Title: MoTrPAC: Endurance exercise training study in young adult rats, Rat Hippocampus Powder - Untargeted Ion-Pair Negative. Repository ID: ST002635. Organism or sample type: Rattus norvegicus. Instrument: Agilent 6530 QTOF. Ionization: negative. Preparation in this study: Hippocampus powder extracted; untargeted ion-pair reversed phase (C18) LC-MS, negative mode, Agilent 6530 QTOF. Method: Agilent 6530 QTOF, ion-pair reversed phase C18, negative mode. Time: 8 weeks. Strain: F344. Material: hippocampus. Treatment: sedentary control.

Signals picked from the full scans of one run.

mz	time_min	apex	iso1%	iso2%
716.258	15.25	2.3e3	35	-
481.331	15.25	2.3e3	-	-
1104.682	15.25	2.0e3	-	-
652.383	15.25	1.8e3	-	-
631.337	15.25	1.7e3	-	-
573.422	15.25	1.6e3	-	-
458.350	15.25	1.6e3	-	-
482.334	15.25	1.2e3	-	-
971.188	15.25	1.2e3	-	-
632.349	15.25	1.1e3	-	-
402.296	15.25	1.0e3	-	-
758.345	15.25	1.0e3	-	-
543.322	15.25	1.0e3	-	-
723.384	15.27	1.7e3	-	-
772.362	15.27	1.5e3	-	-
1041.633	15.27	1.4e3	-	-
628.360	15.27	1.4e3	-	-
792.188	15.27	1.4e3	-	-
141.017	15.27	1.2e3	-	-
1026.321	15.27	9.7e2	-	-
734.424	15.27	9.6e2	-	-
684.409	15.29	3.2e3	43	-
534.282	15.29	3.0e3	-	-
1032.589	15.29	2.7e3	67	-
622.233	15.29	2.6e3	-	-
720.406	15.29	1.9e3	-	-
497.312	15.29	1.4e3	-	-
707.211	15.29	1.3e3	-	-
526.458	15.29	1.2e3	-	-
535.292	15.29	1.2e3	-	-
491.325	15.29	1.2e3	-	-
610.311	15.29	1.1e3	-	-
1022.665	15.29	1.0e3	-	-
1004.337	15.30	3.4e3	59	-
312.176	15.30	2.4e3	-	-
806.304	15.30	2.3e3	35	-
970.136	15.30	2.3e3	34	-
950.388	15.30	2.2e3	69	-
1019.651	15.30	2.1e3	57	-
1117.565	15.30	1.7e3	45	-
1023.644	15.30	1.6e3	77	-
382.255	15.30	1.1e3	-	-
554.007	15.30	1.0e3	-	-
532.303	15.30	9.8e2	-	-
724.302	15.32	3.9e3	41	-
1134.657	15.32	3.8e3	70	27
143.992	15.32	3.2e3	-	-
803.330	15.32	2.5e3	37	-
1131.678	15.32	2.5e3	60	-
481.320	15.32	2.0e3	-	-
530.310	15.32	1.7e3	-	-
727.644	15.32	1.4e3	64	-
391.210	15.32	1.2e3	-	-
800.356	15.32	1.1e3	-	-
724.389	15.32	9.7e2	-	-
227.202	15.34	4.1e3	20	-
389.309	15.34	3.2e3	-	-
809.279	15.34	2.5e3	49	-
470.263	15.34	2.3e3	-	-
807.509	15.34	1.7e3	49	-
309.205	15.34	1.5e3	-	-
351.221	15.34	1.4e3	-	-
769.426	15.34	1.1e3	-	-
891.283	15.34	1.1e3	-	-
472.232	15.34	9.8e2	-	-
1152.163	15.35	4.3e3	42	-
540.333	15.35	3.0e3	39	-
1045.665	15.35	2.7e3	57	-
599.321	15.35	2.6e3	-	-
461.293	15.35	2.6e3	-	-
484.366	15.35	2.3e3	-	-
820.517	15.35	1.4e3	-	-
894.257	15.35	1.3e3	-	-
1052.334	15.35	1.1e3	-	-
682.385	15.35	1.1e3	-	-
624.317	15.35	9.8e2	-	-
572.317	15.37	4.1e3	38	-
1030.353	15.37	3.3e3	66	24
806.499	15.37	1.7e3	-	-
485.283	15.37	1.5e3	-	-
1067.649	15.37	1.5e3	78	-
713.401	15.37	1.5e3	63	48
321.210	15.37	1.4e3	-	-
608.357	15.37	1.4e3	-	-
1152.628	15.37	1.3e3	68	-
699.384	15.37	1.1e3	-	-
827.252	15.37	1.0e3	-	-
381.246	15.37	9.9e2	-	-
982.674	15.37	9.7e2	-	-
1058.603	15.39	2.5e3	59	-
569.342	15.39	2.2e3	-	-
1143.582	15.39	1.7e3	80	-
645.274	15.39	1.0e3	-	-
562.317	15.39	9.6e2	-	-
648.250	15.40	3.6e3	31	-
733.228	15.40	2.5e3	-	-
818.204	15.40	2.3e3	-	-
528.475	15.40	2.1e3	-	-
561.302	15.40	1.5e3	-	-
1073.136	15.40	1.3e3	-	-
988.159	15.40	1.1e3	-	-
696.400	15.40	1.1e3	-	-
700.381	15.40	9.6e2	-	-
613.287	15.42	3.6e3	30	-
1075.695	15.42	2.9e3	60	-
750.318	15.42	2.7e3	35	-
1084.620	15.42	2.0e3	-	-
552.332	15.42	1.8e3	-	-
903.180	15.42	1.7e3	-	-
524.314	15.42	1.5e3	-	-
698.265	15.42	1.5e3	-	-
748.550	15.42	1.3e3	-	-
1160.674	15.42	1.2e3	-	-
1169.597	15.42	1.2e3	-	-
683.387	15.42	1.1e3	-	-
395.248	15.42	1.1e3	-	-
984.212	15.42	1.1e3	-	-
630.377	15.44	3.1e3	-	-
566.349	15.44	2.4e3	-	-
747.342	15.44	2.3e3	40	21
506.325	15.44	2.1e3	-	-
868.220	15.44	1.0e3	-	-
633.353	15.45	4.1e3	38	-
1101.707	15.45	2.4e3	61	-
729.384	15.45	2.0e3	64	-
744.369	15.45	1.5e3	-	-
1179.182	15.45	1.4e3	-	-
573.245	15.45	1.1e3	-	-
494.213	15.47	4.1e3	-	-
774.567	15.47	2.4e3	35	-
933.558	15.47	2.0e3	52	-
835.294	15.47	1.5e3	-	-
678.400	15.47	1.5e3	-	-
930.578	15.47	1.3e3	-	-
907.540	15.47	1.1e3	-	-
718.341	15.47	1.1e3	-	-
832.318	15.47	9.6e2	-	-
655.473	15.49	4.2e3	44	-
677.456	15.49	4.1e3	69	-
491.239	15.49	3.1e3	20	-
821.435	15.49	2.5e3	45	-
497.189	15.49	2.5e3	-	-
576.216	15.49	2.2e3	-	-
335.221	15.49	2.1e3	-	-
544.281	15.49	1.6e3	55	-
603.440	15.49	1.6e3	-	-
1120.667	15.49	1.1e3	-	-
631.379	15.49	1.1e3	-	-
578.346	15.49	1.0e3	-	-
984.148	15.50	2.2e3	-	-
681.322	15.50	2.1e3	-	-
681.373	15.50	1.6e3	-	-
1109.186	15.50	1.5e3	-	-
1194.163	15.50	1.4e3	-	-
439.275	15.50	1.4e3	-	-
608.318	15.50	1.3e3	-	-
682.372	15.50	1.3e3	-	-
457.400	15.50	1.2e3	-	-
509.145	15.50	1.2e3	-	-
417.226	15.50	1.1e3	-	-
930.498	15.50	9.9e2	90	-
283.245	15.50	9.5e2	-	-
769.275	15.52	3.6e3	32	-
1178.179	15.52	3.4e3	-	-
854.253	15.52	2.8e3	42	-
939.231	15.52	2.3e3	45	-
1024.207	15.52	2.0e3	-	-
338.194	15.52	1.8e3	-	-
494.326	15.52	1.5e3	-	-
420.199	15.52	1.2e3	-	-
963.523	15.52	1.0e3	-	-
725.324	15.54	1.7e3	-	-
1116.102	15.54	1.2e3	-	-
483.301	15.54	1.1e3	-	-
602.343	15.54	9.8e2	-	-
521.262	15.55	3.4e3	30	-
909.558	15.55	2.6e3	61	-
606.240	15.55	2.5e3	-	-
861.172	15.55	2.2e3	-	-
691.215	15.55	2.1e3	-	-
776.194	15.55	2.1e3	-	-
946.148	15.55	1.4e3	-	-
925.543	15.55	1.4e3	59	-
906.581	15.55	1.2e3	83	-
708.404	15.55	9.9e2	-	-
555.192	15.57	4.0e3	24	-
549.242	15.57	3.5e3	44	-
799.412	15.57	3.0e3	58	-
762.504	15.57	2.0e3	-	-
883.544	15.57	1.9e3	62	-
793.462	15.57	1.8e3	72	-
726.390	15.57	1.4e3	-	-
1031.127	15.57	1.3e3	-	-
884.390	15.57	1.3e3	-	-
994.534	15.57	1.2e3	-	-
643.237	15.57	1.2e3	-	-
880.568	15.57	1.1e3	-	-
878.441	15.57	1.1e3	-	-
1150.801	15.57	1.0e3	-	-
796.436	15.59	4.4e3	41	-
558.261	15.59	4.0e3	26	-
558.167	15.59	3.0e3	42	-
1040.655	15.59	2.4e3	70	-
640.170	15.59	2.3e3	-	-
634.221	15.59	2.2e3	-	-
1037.680	15.59	2.2e3	76	-
637.195	15.59	1.9e3	-	-
881.416	15.59	1.6e3	76	-
782.568	15.59	1.2e3	-	-
471.258	15.59	1.2e3	-	-
390.269	15.60	4.0e3	-	-
631.258	15.60	3.4e3	-	-
801.215	15.60	2.2e3	-	-
716.237	15.60	1.9e3	-	-
643.143	15.60	1.8e3	-	-
971.175	15.60	1.5e3	-	-
1056.147	15.60	1.2e3	-	-
580.438	15.60	9.5e2	-	-
609.278	15.62	3.8e3	31	-
541.327	15.62	1.9e3	-	-
546.291	15.62	1.7e3	-	-
520.312	15.62	1.3e3	-	-
637.390	15.62	1.0e3	-	-
511.305	15.64	4.0e3	26	-
130.944	15.64	1.8e3	-	-
971.866	15.64	1.7e3	-	-
707.391	15.64	1.5e3	-	-
561.356	15.64	1.4e3	-	-
812.584	15.64	1.3e3	-	-
538.352	15.64	1.2e3	-	-
983.647	15.64	1.1e3	-	-
925.606	15.65	3.6e3	52	-
605.455	15.65	2.8e3	56	-
947.585	15.65	2.7e3	46	-
626.305	15.65	2.3e3	-	-
873.501	15.65	1.4e3	80	-
636.359	15.65	1.4e3	-	-
870.520	15.65	1.3e3	-	-
526.305	15.65	1.1e3	-	-
711.284	15.65	1.1e3	-	-
922.525	15.65	1.1e3	-	-
571.337	15.67	3.3e3	-	-
629.281	15.67	2.8e3	-	-
1032.567	15.67	2.5e3	-	-
1117.542	15.67	2.1e3	-	-
595.322	15.67	1.2e3	-	-
630.295	15.67	9.6e2	-	-
568.358	15.69	2.8e3	-	-
361.237	15.69	2.5e3	-	-
564.367	15.69	2.5e3	35	-
634.337	15.69	2.4e3	-	-
364.212	15.69	1.7e3	-	-
923.527	15.69	1.5e3	76	-
714.257	15.69	1.2e3	-	-
921.507	15.69	1.1e3	-	-
496.313	15.69	1.0e3	-	-
572.334	15.70	2.0e3	-	-
545.305	15.70	2.0e3	-	-
998.168	15.70	1.6e3	-	-
402.298	15.70	1.2e3	-	-
537.322	15.70	1.1e3	-	-
567.342	15.72	4.1e3	-	-
939.527	15.72	1.0e3	-	-
931.527	15.74	1.3e3	-	-
410.162	15.74	1.2e3	-	-
438.298	15.74	1.1e3	-	-
540.366	15.77	2.8e3	-	-
627.432	15.77	1.5e3	40	-
627.348	15.77	1.2e3	-	-
805.439	15.79	3.8e3	45	-
755.307	15.79	3.2e3	33	-
952.403	15.79	2.3e3	-	-
1095.217	15.79	1.8e3	55	-
670.331	15.80	3.7e3	35	-
1010.239	15.80	2.2e3	35	-
667.357	15.80	1.3e3	-	-
484.277	15.82	1.5e3	-	-
771.450	15.82	1.2e3	79	-
769.430	15.82	1.2e3	-	-
465.317	15.82	1.1e3	-	-
525.295	15.84	1.8e3	-	-
506.325	15.84	1.3e3	-	-
597.353	15.84	1.1e3	-	-
267.234	15.84	9.9e2	-	-
329.249	15.85	3.7e3	21	-
414.227	15.85	1.8e3	-	-
610.373	15.87	2.3e3	-	-
701.399	15.87	2.0e3	-	-
1032.368	15.87	1.8e3	57	-
790.586	15.87	1.7e3	-	-
569.358	15.88	3.7e3	33	19
596.356	15.88	2.1e3	45	-
905.513	15.88	1.3e3	82	-
712.440	15.88	1.3e3	40	-
898.507	15.88	1.2e3	52	-
698.424	15.88	1.2e3	-	-
897.496	15.88	9.8e2	-	-
715.416	15.90	3.7e3	51	-
566.382	15.90	2.0e3	-	-
877.501	15.90	1.8e3	79	-
900.518	15.90	1.1e3	-	-
947.522	15.90	1.0e3	-	-
800.392	15.90	1.0e3	-	-
907.531	15.92	2.2e3	-	-
306.253	15.92	1.1e3	-	-
433.335	15.92	1.0e3	-	-
390.227	15.92	9.8e2	-	-
387.253	15.92	9.7e2	-	-
574.334	15.93	1.6e3	-	-
1122.996	15.93	1.6e3	31	-
744.287	15.93	1.1e3	-	-
905.198	15.95	4.0e3	30	-
1075.153	15.95	2.7e3	37	-
904.555	15.95	1.8e3	52	-
283.264	15.95	1.3e3	-	-
990.175	15.97	3.2e3	26	-
1160.129	15.97	3.1e3	26	-
562.359	15.97	1.8e3	56	-
644.322	15.97	1.2e3	59	-
961.625	15.97	1.1e3	-	-
824.598	15.97	1.0e3	-	-
949.534	15.97	9.6e2	-	-
552.352	15.98	2.8e3	26	-
415.307	15.98	2.3e3	-	-
556.341	15.98	1.2e3	-	-
902.541	15.98	1.0e3	-	-
835.541	15.98	1.0e3	-	-
1003.672	16.00	4.1e3	51	21
1088.649	16.00	1.9e3	78	-
746.384	16.00	1.7e3	-	-
647.290	16.00	1.6e3	-	-
1173.628	16.00	1.5e3	-	-
568.316	16.00	1.1e3	-	-
837.310	16.02	2.1e3	-	-
1105.741	16.02	1.8e3	53	-
789.444	16.02	1.5e3	-	-
834.334	16.02	9.8e2	-	-
752.333	16.03	2.5e3	43	-
749.360	16.03	1.9e3	52	-
1051.517	16.03	1.2e3	47	-
848.541	16.03	1.1e3	-	-
611.522	16.03	9.5e2	-	-
860.599	16.05	4.3e3	50	15
863.575	16.05	3.6e3	49	-
305.249	16.05	2.5e3	-	-
506.326	16.05	2.3e3	-	-
697.460	16.05	1.7e3	-	-
508.340	16.05	1.6e3	54	-
437.145	16.05	1.5e3	-	-
589.195	16.05	1.2e3	-	-
700.432	16.05	1.2e3	-	-
828.612	16.05	1.1e3	-	-
618.433	16.07	3.2e3	51	-
501.243	16.07	2.8e3	-	-
507.191	16.07	2.0e3	31	-
811.679	16.07	2.0e3	64	-
586.530	16.07	1.8e3	-	-
948.551	16.07	1.4e3	70	-
583.246	16.07	1.4e3	-	-
703.411	16.07	9.8e2	-	-
425.189	16.08	3.3e3	36	-
586.220	16.08	1.7e3	50	-
923.867	16.08	1.5e3	77	70
945.576	16.08	1.4e3	-	-
510.166	16.10	1.2e3	-	-
671.197	16.10	9.5e2	-	-
933.537	16.10	9.5e2	-	-
608.393	16.12	4.2e3	32	-
781.323	16.12	1.4e3	-	-
875.546	16.12	9.5e2	-	-
1121.230	16.12	9.5e2	-	-
696.346	16.13	1.8e3	-	-
866.301	16.13	1.5e3	40	-
604.365	16.13	9.5e2	-	-
932.529	16.15	1.0e3	-	-
641.474	16.17	1.8e3	39	-
644.448	16.17	1.7e3	-	-
732.454	16.17	1.3e3	57	-
669.458	16.17	1.2e3	-	-
1124.208	16.17	1.1e3	-	-
609.485	16.17	1.1e3	-	-
416.242	16.18	4.3e3	23	-
413.267	16.18	3.2e3	32	-
615.210	16.18	1.4e3	-	-
889.583	16.18	1.0e3	72	-
736.057	16.18	9.9e2	-	-
667.490	16.20	4.2e3	47	-
670.463	16.20	3.8e3	56	-
530.232	16.20	3.0e3	26	-
527.258	16.20	2.8e3	39	-
533.206	16.20	2.3e3	-	-
463.159	16.20	1.8e3	-	-
889.723	16.20	1.3e3	90	-
501.234	16.20	1.1e3	-	-
755.445	16.20	9.9e2	-	-
451.204	16.22	3.3e3	25	-
231.944	16.22	2.0e3	-	-
611.543	16.22	1.8e3	49	-
949.879	16.22	1.3e3	73	58
933.544	16.22	1.2e3	-	-
